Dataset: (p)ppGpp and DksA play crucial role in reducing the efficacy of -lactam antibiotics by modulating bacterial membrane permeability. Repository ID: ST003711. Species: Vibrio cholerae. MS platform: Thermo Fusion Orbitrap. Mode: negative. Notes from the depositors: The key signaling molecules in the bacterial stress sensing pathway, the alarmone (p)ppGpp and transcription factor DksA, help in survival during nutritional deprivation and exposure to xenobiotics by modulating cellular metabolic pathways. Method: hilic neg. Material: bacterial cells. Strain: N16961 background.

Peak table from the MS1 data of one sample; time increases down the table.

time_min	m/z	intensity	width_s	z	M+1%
6.41	289.9784	1.3e4	9	-	-
6.41	621.8473	1.2e4	9	-	-
6.41	602.9936	1.2e4	7	-	-
6.41	469.9405	1.1e4	9	-	-
6.41	298.0101	9.5e3	7	-	-
6.41	272.0075	9.1e3	9	-	-
6.41	726.8421	7.6e3	11	-	-
6.41	385.9584	6.0e3	9	-	-
6.41	198.0173	5.7e3	14	-	-
6.41	112.0402	5.0e3	66	-	-
6.44	178.9726	3.3e4	37	-	-
6.44	530.8883	2.2e4	16	-	-
6.44	289.1156	1.9e4	11	-	-
6.44	498.1612	1.6e4	11	-	-
6.44	180.9309	1.4e4	32	-	-
6.44	216.9285	1.3e4	21	-	-
6.44	559.8469	1.3e4	9	-	-
6.44	426.0224	1.2e4	28	-	-
6.44	558.1821	1.2e4	9	-	-
6.44	432.9113	7.4e3	21	-	-
6.44	373.2096	7.2e3	16	-	-
6.44	605.8734	6.7e3	7	-	-
6.44	198.9179	6.0e3	20	-	-
6.44	439.0962	5.5e3	7	-	-
6.44	213.1497	5.4e3	57	-	-
6.44	252.0393	4.8e3	12	-	-
6.47	425.0809	4.2e4	12	-	-
6.47	214.8919	2.0e4	18	-	-
6.47	196.9447	9.1e3	23	-	-
6.47	234.9006	8.0e3	11	-	-
6.47	666.8215	7.4e3	16	-	-
6.47	604.8210	6.5e3	18	-	-
6.47	312.8691	6.4e3	23	-	-
6.47	222.9681	5.6e3	35	-	-
6.47	542.7243	5.2e3	18	-	-
6.47	218.0065	4.9e3	37	-	-
6.50	368.8354	4.3e4	16	-	-
6.50	306.8352	4.0e4	27	-	-
6.50	178.0720	3.2e4	9	-	-
6.50	314.9058	2.4e4	37	-	-
6.50	466.8124	2.3e4	16	-	-
6.50	504.7683	2.2e4	12	-	-
6.50	426.7939	1.5e4	21	3	64
6.50	474.9218	1.5e4	20	-	-
6.50	220.9711	1.4e4	51	-	-
6.50	488.7943	1.2e4	11	-	-
6.50	578.7008	1.1e4	12	-	-
6.50	480.7238	1.0e4	14	-	-
6.50	602.7458	1.0e4	11	-	-
6.50	406.7913	9.2e3	14	-	-
6.50	640.7014	8.4e3	7	-	-
6.50	516.7008	7.6e3	14	-	-
6.50	356.0867	7.4e3	9	-	-
6.50	586.7715	6.6e3	16	-	-
6.50	624.7276	6.3e3	12	-	-
6.53	442.7681	2.3e4	21	-	-
6.53	172.8990	2.3e4	23	-	-
6.53	428.8567	2.2e4	55	-	-
6.53	352.8618	1.8e4	41	-	-
6.53	308.8326	1.8e4	34	-	-
6.53	412.8828	1.7e4	39	-	-
6.53	316.8641	9.3e3	20	-	-
6.53	288.8246	8.1e3	20	-	-
6.53	518.6980	7.1e3	23	-	-
6.53	205.1598	6.9e3	62	-	-
6.53	390.8175	6.7e3	12	-	-
6.53	110.0358	6.0e3	44	-	-
6.53	402.7497	6.0e3	18	-	-
6.53	350.8248	5.6e3	18	-	-
6.53	384.7626	5.4e3	23	-	-
6.53	112.9991	5.1e3	41	-	-
6.53	242.9855	5.0e3	37	-	-
6.53	564.7245	5.0e3	11	-	-
6.53	153.0304	4.8e3	50	-	-
6.53	556.6540	4.8e3	11	-	-
6.53	121.0391	4.7e3	41	-	-
6.56	376.9449	3.3e4	46	-	-
6.56	290.8613	2.3e4	35	-	-
6.56	154.9281	1.9e4	35	-	-
6.56	380.7678	1.7e4	28	-	-
6.56	332.8778	1.2e4	20	-	-
6.56	130.9571	1.2e4	12	-	-
6.56	450.8386	1.2e4	43	-	-
6.56	268.8794	1.1e4	30	-	-
6.56	562.7271	9.7e3	16	-	-
6.56	512.8776	9.5e3	21	-	-
6.56	276.9498	9.5e3	20	-	-
6.56	194.9059	9.5e3	30	-	-
6.56	366.7911	9.3e3	27	-	-
6.56	156.9252	8.4e3	20	-	-
6.56	180.8399	7.6e3	25	-	-
6.56	580.6989	7.0e3	12	-	-
6.56	502.7241	6.8e3	34	-	-
6.56	500.7268	6.4e3	23	-	-
6.56	215.0328	6.2e3	32	-	-
6.56	294.1793	6.0e3	55	-	-
6.56	352.9970	5.8e3	37	-	-
6.56	110.8999	5.4e3	34	-	-
6.56	140.0352	4.6e3	50	-	-
6.59	110.8989	4.3e4	35	-	-
6.59	116.9284	3.2e4	35	-	-
6.59	364.7938	1.2e4	35	-	-
6.59	444.7656	1.2e4	39	-	-
6.59	390.8358	9.6e3	32	-	-
6.59	390.9008	9.6e3	30	-	-
6.59	292.8586	7.7e3	32	-	-
6.59	360.9709	7.4e3	32	-	-
6.59	268.8140	7.1e3	35	-	-
6.59	562.7455	6.6e3	28	-	-
6.59	123.0086	6.3e3	51	-	-
6.59	462.7710	6.2e3	32	-	-
6.59	456.6977	6.2e3	30	-	-
6.59	380.8894	5.3e3	32	-	-
6.59	208.9346	4.6e3	34	-	-
6.62	134.0471	3.7e4	82	-	-
6.62	106.0409	1.9e4	9	-	-
6.62	382.7652	1.4e4	27	-	-
6.62	282.7908	1.4e4	30	-	-
6.62	420.7212	8.3e3	35	-	-
6.62	266.8169	8.3e3	30	-	-
6.62	504.7870	7.6e3	34	-	-
6.62	185.1547	7.4e3	62	-	-
6.62	474.2217	6.9e3	64	-	-
6.62	244.8349	6.9e3	32	-	-
6.62	358.7207	6.7e3	21	-	-
6.62	92.0252	6.2e3	60	-	-
6.62	118.0409	6.1e3	99	-	-
6.62	132.9542	6.1e3	7	-	-
6.62	372.8645	5.7e3	32	-	-
6.62	396.9089	5.3e3	32	-	-
6.62	482.7213	5.1e3	11	-	-
6.62	252.9054	5.0e3	21	-	-
6.64	404.8123	2.4e4	37	-	-
6.64	406.8098	1.3e4	37	-	-
6.64	486.8156	1.2e4	34	-	-
6.64	242.0437	1.2e4	16	-	-
6.64	112.8959	8.8e3	35	-	-
6.64	284.7880	8.6e3	32	-	-
6.64	366.8564	8.4e3	35	-	-
6.64	418.7238	7.8e3	30	-	-
6.64	159.1025	7.6e3	92	-	-
6.64	438.7266	6.3e3	18	-	-
6.64	223.0824	5.9e3	34	-	-
6.64	177.0920	5.6e3	51	-	-
6.64	414.8413	5.6e3	20	-	-
6.64	454.7005	5.1e3	21	-	-
6.67	157.1233	3.6e4	48	-	-
6.67	388.8384	1.6e4	35	-	-
6.67	488.8130	7.5e3	28	-	-
6.67	162.9398	5.3e3	28	-	-
6.70	341.1091	4.1e4	7	-	-
6.70	601.1393	3.4e4	7	-	-
6.70	161.0454	3.4e4	11	-	-
6.70	549.1675	2.6e4	7	-	-
6.70	661.1606	2.2e4	7	-	-
6.70	167.8775	1.7e4	90	-	-
6.70	637.1159	1.5e4	7	-	-
6.70	675.0716	1.1e4	7	-	-
6.70	480.7424	8.5e3	34	-	-
6.70	540.7455	7.5e3	35	-	-
6.70	279.2331	7.4e3	53	-	-
6.70	416.2153	7.2e3	11	-	-
6.70	173.1183	5.8e3	43	-	-
6.70	100.0038	5.4e3	41	-	-
6.70	130.0508	5.3e3	41	-	-
6.70	157.0513	5.0e3	27	-	-
6.70	450.8776	4.9e3	12	-	-
6.73	101.0606	2.9e4	90	-	-
6.73	169.8771	1.5e4	37	-	-
6.73	160.9113	7.0e3	37	-	-
6.73	96.0089	6.4e3	99	-	-
6.73	136.0403	5.9e3	55	-	-
6.73	368.8539	5.4e3	20	-	-
6.73	171.0661	5.3e3	96	-	-
6.76	115.0763	3.5e4	89	-	-
6.76	92.9278	2.5e4	34	-	-
6.76	345.1781	1.3e4	11	-	-
6.76	143.9155	1.0e4	50	-	-
6.76	478.7450	8.4e3	32	-	-
6.76	375.2485	7.8e3	51	-	-
6.76	524.7717	7.5e3	35	-	-
6.76	430.8549	6.5e3	46	-	-
6.76	326.1109	5.6e3	55	-	-
6.76	158.0821	5.5e3	41	-	-
6.76	241.1811	5.4e3	43	-	-
6.76	404.7470	5.3e3	30	-	-
6.76	137.9178	4.9e3	30	-	-
6.79	344.7912	1.3e4	39	-	-
6.79	145.0869	1.3e4	51	-	-
6.79	135.9208	1.2e4	35	-	-
6.79	510.8599	8.7e3	35	-	-
6.79	600.7666	8.7e3	32	-	-
6.79	584.7926	7.6e3	32	-	-
6.79	428.7916	7.4e3	35	-	-
6.79	140.9860	7.0e3	53	-	-
6.79	151.0611	6.2e3	62	-	-
6.79	236.9714	6.1e3	43	-	-
6.79	240.7982	4.8e3	21	-	-
6.82	172.9578	1.2e4	25	-	-
6.82	328.8173	9.8e3	35	-	-
6.82	560.7479	7.9e3	30	-	-
6.82	464.7684	7.3e3	28	-	-
6.82	143.9913	6.3e3	30	-	-
6.82	232.8374	5.8e3	27	-	-
6.82	387.2754	5.3e3	39	-	-
6.82	264.9136	5.0e3	21	-	-
6.85	118.9694	2.2e4	34	-	-
6.85	176.8433	1.7e4	44	-	-
6.85	94.9249	1.7e4	35	-	-
6.85	180.8400	1.1e4	30	-	-
6.85	273.0319	7.9e3	11	-	-
6.85	124.0402	7.6e3	82	-	-
6.85	354.8594	7.4e3	28	-	-
6.85	127.0147	6.4e3	60	-	-
6.85	586.7901	5.5e3	28	-	-
6.85	470.8415	5.4e3	28	-	-
6.85	568.8187	5.4e3	20	-	-
6.88	117.0555	9.3e3	97	-	-
6.88	199.1340	9.0e3	156	-	-
6.88	548.8157	7.5e3	35	-	-
6.88	118.9181	7.4e3	60	-	-
6.88	526.7687	6.0e3	30	-	-
6.88	102.9566	5.9e3	32	-	-
6.88	312.8488	5.3e3	14	-	-
6.88	336.8879	5.2e3	34	-	-
6.91	823.2136	1.3e4	5	-	-
6.91	502.7895	1.1e4	35	-	-
6.91	227.0440	9.0e3	9	-	-
6.91	171.8742	6.6e3	41	-	-
6.91	158.9116	6.4e3	66	-	-
6.91	167.9832	5.7e3	35	-	-
6.91	144.0664	5.5e3	46	-	-
6.91	578.7196	5.1e3	27	-	-
6.91	406.9494	4.8e3	23	-	-
6.91	148.0613	4.6e3	21	-	-
6.94	725.2363	4.5e4	7	1	29
6.94	174.9924	1.3e4	41	-	-
6.94	178.8404	1.0e4	55	-	-
6.94	310.8513	1.0e4	20	-	-
6.94	246.8142	8.6e3	32	-	-
6.94	262.8456	8.4e3	32	-	-
6.94	330.8147	7.7e3	35	-	-
6.94	185.0819	7.2e3	46	-	-
6.94	119.9468	6.0e3	32	-	-
6.94	346.9283	5.1e3	32	-	-
6.97	159.9652	1.4e4	35	-	-
6.97	230.8403	7.2e3	27	-	-
6.97	119.0249	5.8e3	41	-	-
6.97	163.0399	5.3e3	43	-	-
6.97	127.0763	5.1e3	28	-	-
6.97	343.9950	4.6e3	11	-	-
6.97	346.8460	4.6e3	18	-	-
7.00	171.1026	3.3e4	135	-	-
7.00	99.0062	2.4e4	27	-	-
7.00	254.8848	1.8e4	30	-	-
7.00	178.8429	1.6e4	43	-	-
7.00	236.9186	1.2e4	30	-	-
7.00	368.8931	9.5e3	18	-	-
7.00	142.9959	7.1e3	27	-	-
7.00	270.9162	7.1e3	28	-	-
7.00	384.7839	6.0e3	14	-	-
7.00	624.7463	5.4e3	30	-	-
7.00	132.0566	5.3e3	12	-	-
7.00	156.0012	5.2e3	35	-	-
7.00	135.0310	5.2e3	21	-	-
7.00	123.0562	4.7e3	11	-	-
7.03	278.9293	2.2e4	32	-	-
7.03	131.0712	9.8e3	73	-	-
7.03	94.9804	8.4e3	21	-	-
7.03	408.8283	8.0e3	20	-	-
7.03	272.8381	6.8e3	27	-	-
7.03	212.8741	6.5e3	32	-	-
7.03	264.8429	6.2e3	32	-	-
7.03	466.8702	5.7e3	21	-	-
7.03	362.8200	5.0e3	25	-	-
7.06	270.8588	4.3e4	28	-	-
7.06	827.2683	3.4e4	5	-	-
7.06	272.8562	1.9e4	25	-	-
7.06	134.9255	1.6e4	23	-	-
7.06	326.8252	1.5e4	25	-	-
7.06	370.8151	1.4e4	9	-	-
7.06	228.8481	1.2e4	25	-	-
7.06	424.8022	1.0e4	12	-	-
7.06	328.8227	9.4e3	7	-	-
7.06	542.7431	8.7e3	35	-	-
7.06	360.8227	7.8e3	30	-	-
7.06	432.8728	7.5e3	9	-	-
7.06	408.7711	7.3e3	7	-	-
7.06	183.1026	6.9e3	67	-	-
7.06	336.8365	6.8e3	12	-	-
7.06	90.9356	5.9e3	21	-	-
7.06	622.7497	5.8e3	37	-	-
7.09	114.9801	4.5e4	14	-	-
7.09	350.8696	4.1e4	12	-	-
7.09	296.8825	2.7e4	14	-	-
7.09	432.8154	2.2e4	12	-	-
7.09	334.8384	2.0e4	11	-	-
7.09	160.9492	2.0e4	16	-	-
7.09	370.8333	1.8e4	14	-	-
7.09	236.8613	1.8e4	14	-	-
7.09	530.7925	1.5e4	12	-	-
7.09	116.9594	1.4e4	9	-	-
7.09	468.8105	1.3e4	16	-	-
7.09	566.7874	1.3e4	12	-	-
7.09	254.8907	1.0e4	14	-	-
7.09	624.8109	1.0e4	12	-	-
7.09	532.7906	7.2e3	11	-	-
7.09	298.8805	6.8e3	12	-	-
7.09	354.8200	5.0e3	16	-	-
7.12	157.0143	3.6e4	9	-	-
7.12	394.8595	3.2e4	12	-	-
7.12	448.8467	2.4e4	12	-	-
7.12	156.9654	2.0e4	5	-	-
7.12	492.8370	2.0e4	12	-	-
7.12	564.7900	1.6e4	14	-	-
7.12	526.8341	1.3e4	21	-	-
7.12	396.8575	8.9e3	14	-	-
7.12	336.8540	7.8e3	11	-	-
7.12	120.9276	7.1e3	44	-	-
7.12	272.8745	5.2e3	9	-	-
7.12	728.7263	5.2e3	11	-	-
7.12	626.8091	4.7e3	12	-	-
7.15	280.8876	4.6e4	11	-	-
7.15	492.8554	4.5e4	11	-	-
7.15	672.7959	4.4e4	9	-	-
7.15	286.8901	3.1e4	12	-	-
7.15	298.9170	2.7e4	9	-	-
7.15	139.9755	2.5e4	9	-	-
7.15	590.8137	2.2e4	11	-	-
7.15	494.8708	2.0e4	9	-	-
7.15	482.8442	2.0e4	12	-	-
7.15	156.4684	1.8e4	11	-	-
7.15	576.8170	1.7e4	9	-	-
7.15	118.9306	1.5e4	44	-	-
7.15	546.8237	1.5e4	11	-	-
7.15	662.7674	1.4e4	11	-	-
7.15	664.7647	1.4e4	11	-	-
7.15	160.9930	1.3e4	9	-	-
7.15	230.9236	1.3e4	11	-	-
7.15	644.8007	1.2e4	11	-	-
7.15	157.1054	1.2e4	9	-	-
7.15	536.8632	1.2e4	7	-	-
7.15	428.8751	1.1e4	9	-	-
7.15	690.7886	9.7e3	9	-	-
7.15	726.7462	8.4e3	9	-	-
7.15	772.7521	8.2e3	7	-	-
7.15	580.8214	7.8e3	7	-	-
7.15	646.7966	7.7e3	19	-	-
7.15	674.7751	7.6e3	7	-	-
7.15	548.8212	7.5e3	9	-	-
7.15	560.8031	6.7e3	7	-	-
7.15	160.9680	6.7e3	11	-	-
7.15	690.7700	6.6e3	9	-	-
7.15	576.7978	6.1e3	7	-	-
7.15	238.8769	5.7e3	12	-	-
7.15	100.9645	5.6e3	9	-	-
7.15	468.8285	5.4e3	11	-	-
7.15	774.7512	4.8e3	7	-	-
7.18	646.8763	4.9e4	9	-	-
7.18	574.8189	4.7e4	9	-	-
7.18	378.8646	4.6e4	11	-	-
7.18	604.8658	4.5e4	9	-	-
7.18	784.7887	4.3e4	7	-	-
7.18	550.8786	4.3e4	9	-	-
7.18	328.9006	4.2e4	9	-	-
7.18	452.9015	4.1e4	9	-	-
7.18	648.8556	3.8e4	9	-	-
7.18	324.9138	3.6e4	7	-	-
7.18	438.9045	3.3e4	7	-	-
7.18	476.8416	3.3e4	11	-	-
7.18	384.8671	2.7e4	12	-	-
7.18	688.7906	2.4e4	11	-	-
7.18	786.7868	2.4e4	9	-	-
7.18	330.8981	2.4e4	9	-	-
7.18	426.8777	2.3e4	9	-	-
7.18	354.9245	2.2e4	9	-	-
7.18	674.7938	2.1e4	9	-	-
7.18	770.7728	2.0e4	7	-	-
7.18	606.8638	1.9e4	7	-	-
7.18	386.8646	1.8e4	11	-	-
7.18	786.7681	1.5e4	9	-	-
7.18	380.8628	1.5e4	9	-	-
7.18	288.8875	1.4e4	14	-	-
7.18	788.7660	1.4e4	7	-	-
7.18	314.9308	1.3e4	7	-	-
7.18	484.8416	1.2e4	12	-	-
7.18	454.8994	1.2e4	7	-	-
7.18	212.9574	1.2e4	11	-	-
7.18	314.8850	1.1e4	7	-	-
7.18	690.8075	1.1e4	5	-	-
7.18	226.9367	1.1e4	7	-	-
7.18	592.8309	1.1e4	7	-	-
7.18	742.7784	1.1e4	7	-	-
7.18	478.8396	1.1e4	9	-	-
7.18	772.7713	9.9e3	9	-	-
7.18	438.8858	9.4e3	9	-	-
7.18	282.9032	9.4e3	7	-	-
7.18	592.8117	8.3e3	11	-	-
7.18	824.7239	8.2e3	7	-	-
7.18	494.8346	8.0e3	11	-	-
